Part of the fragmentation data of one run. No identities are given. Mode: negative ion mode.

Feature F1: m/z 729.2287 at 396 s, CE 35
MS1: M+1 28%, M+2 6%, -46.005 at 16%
640.1324 100
379.6262 68

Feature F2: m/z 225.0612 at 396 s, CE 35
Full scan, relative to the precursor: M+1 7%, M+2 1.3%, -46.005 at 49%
178.9993 100

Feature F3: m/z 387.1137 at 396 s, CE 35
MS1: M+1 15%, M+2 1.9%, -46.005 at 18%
341.0958 100

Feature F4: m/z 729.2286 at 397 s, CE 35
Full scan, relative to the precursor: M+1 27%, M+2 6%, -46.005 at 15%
694.9212 24
597.1030 68
553.1915 20
506.6152 47
386.9398 100
385.8987 36
344.9012 31
341.0749 41

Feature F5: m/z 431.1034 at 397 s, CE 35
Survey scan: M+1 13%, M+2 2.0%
395.0525 3
385.0195 24
382.8195 4
343.1520 4
342.3421 3
341.1693 100
191.1184 12
163.0385 3

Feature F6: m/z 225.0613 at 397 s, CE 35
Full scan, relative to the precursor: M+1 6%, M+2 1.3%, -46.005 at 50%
178.9586 100

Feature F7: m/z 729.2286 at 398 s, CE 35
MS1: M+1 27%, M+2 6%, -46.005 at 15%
415.9217 56
223.1905 100

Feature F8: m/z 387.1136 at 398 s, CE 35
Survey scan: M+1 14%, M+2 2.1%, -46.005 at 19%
341.1033 100

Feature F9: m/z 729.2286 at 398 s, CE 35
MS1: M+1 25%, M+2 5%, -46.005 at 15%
710.3422 31
667.8106 28
642.9703 36
622.7652 40
600.7294 11
565.2339 22
387.3295 23
386.6968 100
385.6606 44
353.1283 20

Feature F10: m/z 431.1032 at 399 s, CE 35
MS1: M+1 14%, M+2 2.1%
385.1464 34
384.0375 3
341.1123 100
267.1118 2
221.1186 3
207.1903 4
190.9736 43

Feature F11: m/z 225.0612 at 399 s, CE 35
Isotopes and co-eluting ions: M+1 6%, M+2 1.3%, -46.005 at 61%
179.0623 100

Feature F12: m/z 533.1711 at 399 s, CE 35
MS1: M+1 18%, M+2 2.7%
191.0634 100

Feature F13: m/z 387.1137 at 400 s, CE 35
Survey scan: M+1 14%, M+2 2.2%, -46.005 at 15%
341.0530 100

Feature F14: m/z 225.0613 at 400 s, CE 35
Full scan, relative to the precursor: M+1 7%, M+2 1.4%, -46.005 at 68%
179.0189 100

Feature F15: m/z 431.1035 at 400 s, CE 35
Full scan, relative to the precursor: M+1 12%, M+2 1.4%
393.2655 2
387.1187 3
385.0805 20
342.2405 3
340.9884 98
311.1600 2
251.3123 2
208.9891 2
191.0749 100

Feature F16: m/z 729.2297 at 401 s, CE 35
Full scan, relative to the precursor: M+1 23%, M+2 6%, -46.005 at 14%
709.2603 22
591.3972 46
504.1124 25
446.0216 22
425.9203 46
415.1780 59
387.0485 100
384.9553 68
302.0030 58

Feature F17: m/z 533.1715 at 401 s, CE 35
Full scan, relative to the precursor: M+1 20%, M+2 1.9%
191.0631 100

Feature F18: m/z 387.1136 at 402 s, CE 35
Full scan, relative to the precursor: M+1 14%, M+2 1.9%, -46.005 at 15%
341.0923 100

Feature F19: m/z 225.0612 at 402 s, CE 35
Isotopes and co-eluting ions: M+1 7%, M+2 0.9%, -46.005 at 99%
178.9867 100

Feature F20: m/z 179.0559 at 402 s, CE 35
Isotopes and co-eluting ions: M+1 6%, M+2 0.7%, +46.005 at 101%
161.1053 100
143.0157 46
125.0620 11
99.0261 20
89.0465 5
87.0258 6
75.0186 28

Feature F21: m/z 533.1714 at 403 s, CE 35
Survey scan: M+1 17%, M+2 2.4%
191.0443 100

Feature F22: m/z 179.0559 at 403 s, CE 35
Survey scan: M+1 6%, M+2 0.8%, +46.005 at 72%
160.9918 100
142.9959 43
125.0793 9
99.0008 21
89.0603 4
87.0742 5
81.0370 7
74.9884 26

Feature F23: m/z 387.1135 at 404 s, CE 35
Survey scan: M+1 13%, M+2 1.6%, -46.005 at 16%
341.0783 100

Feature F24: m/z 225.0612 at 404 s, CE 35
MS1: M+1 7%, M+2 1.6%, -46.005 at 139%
179.0361 100

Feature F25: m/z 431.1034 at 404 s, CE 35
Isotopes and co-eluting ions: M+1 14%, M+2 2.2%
412.1355 7
385.2369 5
356.0628 8
347.3124 4
341.1700 100
333.2985 3
267.7667 3
249.3130 5
220.8029 2
191.0504 26
127.0211 3

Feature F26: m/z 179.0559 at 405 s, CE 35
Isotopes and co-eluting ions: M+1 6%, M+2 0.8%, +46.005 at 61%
160.9960 100
143.0494 44
125.0860 10
99.0715 19
89.1108 3
87.0722 5
81.1088 6
75.0199 26

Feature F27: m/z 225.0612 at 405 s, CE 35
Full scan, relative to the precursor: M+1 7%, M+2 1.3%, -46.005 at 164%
179.0710 100

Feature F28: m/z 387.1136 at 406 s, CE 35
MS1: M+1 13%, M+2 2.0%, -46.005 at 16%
341.0027 100

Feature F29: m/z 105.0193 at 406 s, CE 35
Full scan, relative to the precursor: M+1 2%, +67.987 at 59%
75.0099 100
59.0961 33

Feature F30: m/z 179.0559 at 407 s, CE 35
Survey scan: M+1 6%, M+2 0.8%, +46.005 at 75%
161.0419 100
143.1394 45
125.0945 11
99.0209 20
89.0626 3
87.0684 5
75.0472 26

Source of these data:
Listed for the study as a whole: Jatropha curcas, blank sample
Instrument: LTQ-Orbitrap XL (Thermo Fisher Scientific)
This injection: organism: Jatropha curcas; tissue: fruit; isolate: KDRI2022_SE15_JC0004; dev stage: stage 4
Study: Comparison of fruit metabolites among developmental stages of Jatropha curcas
